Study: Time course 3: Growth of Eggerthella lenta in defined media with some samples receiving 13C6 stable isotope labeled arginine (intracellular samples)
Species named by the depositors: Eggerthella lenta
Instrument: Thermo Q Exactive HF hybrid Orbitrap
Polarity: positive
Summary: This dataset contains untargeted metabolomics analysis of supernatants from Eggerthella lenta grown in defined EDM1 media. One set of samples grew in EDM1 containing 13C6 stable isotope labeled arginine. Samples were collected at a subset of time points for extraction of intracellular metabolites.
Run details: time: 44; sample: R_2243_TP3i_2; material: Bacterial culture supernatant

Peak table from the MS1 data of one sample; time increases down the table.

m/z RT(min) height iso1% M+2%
80.0496 4.92 3.7e4 - -
363.7897 4.92 3.7e4 - -
214.1495 4.93 2.4e5 - -
102.0914 4.93 2.4e5 - -
197.1681 4.93 7.7e4 - -
140.9666 4.93 5.8e4 - -
218.0911 4.93 5.4e4 - -
182.9760 4.94 2.3e5 - -
74.0940 4.94 1.0e5 - -
141.9276 4.94 7.5e4 - -
182.9399 4.94 7.1e4 - -
540.3312 4.94 5.2e4 - -
462.1468 4.94 4.9e4 - -
181.1701 4.94 4.7e4 - -
141.9703 4.94 4.4e4 - -
159.9615 4.94 4.2e4 - -
143.9592 4.95 6.3e5 - -
141.9528 4.95 2.3e5 - -
318.7925 4.95 2.1e5 - -
327.9185 4.95 1.3e5 - -
336.8030 4.95 5.7e4 - -
208.1698 4.95 5.0e4 - -
344.2281 4.95 3.9e4 - -
145.9795 4.95 3.9e4 - -
194.1181 4.95 3.9e4 - -
83.0856 4.96 6.5e5 - -
198.1768 4.96 2.6e5 - -
183.9839 4.96 1.2e5 - -
464.7231 4.96 9.9e4 - -
99.0138 4.96 9.1e4 - -
141.9900 4.96 7.4e4 - -
97.9651 4.96 5.4e4 - -
117.1104 4.96 4.4e4 - -
159.1494 4.96 4.1e4 - -
163.9907 4.96 1.3e5 - -
313.1948 4.96 5.7e4 - -
110.5219 4.97 8.0e4 - -
155.1181 4.97 6.4e4 - -
128.0820 4.97 5.2e4 - -
115.1231 4.98 1.7e5 - -
389.2541 4.98 8.2e4 65 -
658.4077 4.98 4.8e4 - -
196.1615 4.99 2.1e5 - -
121.0762 4.99 7.2e4 - -
684.8233 4.99 6.6e4 - -
233.1220 4.99 6.3e4 - -
194.1595 4.99 4.5e4 - -
106.0501 4.99 4.3e4 - -
114.9352 4.99 4.0e4 - -
214.0343 5.00 3.1e5 - -
141.9536 5.00 2.0e5 - -
343.2958 5.00 1.8e5 - -
99.0138 5.00 1.2e5 - -
214.1314 5.00 7.6e4 - -
667.0118 5.00 7.1e4 - -
684.6234 5.00 5.9e4 - -
74.0848 5.00 4.5e4 - -
97.9325 5.00 4.1e4 - -
198.1769 5.02 2.8e5 - -
215.1051 5.02 1.2e5 - -
214.1192 5.02 1.2e5 - -
183.9853 5.02 1.2e5 - -
196.1556 5.02 1.2e5 - -
214.0555 5.02 9.0e4 - -
583.8792 5.02 5.0e4 - -
227.2197 5.02 5.0e4 - -
97.9728 5.02 4.6e4 - -
73.0890 5.02 4.2e4 - -
214.1123 5.02 2.3e5 - -
214.2042 5.02 4.8e4 - -
337.1212 5.02 4.1e4 - -
303.1740 5.03 1.5e5 - -
60.0810 5.03 1.4e5 - -
114.9643 5.03 1.1e5 - -
61.0109 5.03 9.3e4 - -
209.0923 5.03 6.3e4 - -
140.9667 5.03 5.6e4 - -
693.8283 5.03 5.3e4 - -
702.4325 5.03 4.8e4 - -
156.1385 5.03 4.8e4 - -
183.0029 5.03 4.5e4 - -
658.2066 5.03 4.1e4 - -
108.0644 5.04 9.7e4 - -
214.1360 5.04 6.2e4 - -
693.4281 5.04 5.8e4 - -
214.0567 5.05 9.2e4 - -
122.9641 5.05 5.3e4 - -
213.9749 5.05 4.5e4 - -
320.8842 5.05 4.2e4 - -
76.0394 5.06 6.9e4 - -
617.5511 5.06 5.8e4 - -
711.2405 5.06 5.5e4 - -
223.0544 5.06 4.4e4 - -
434.8217 5.06 4.0e4 - -
88.9685 5.06 3.8e4 - -
214.1473 5.07 3.4e5 - -
96.9611 5.07 1.3e5 - -
146.0272 5.07 1.2e5 - -
181.1390 5.07 1.1e5 - -
198.1956 5.07 8.3e4 - -
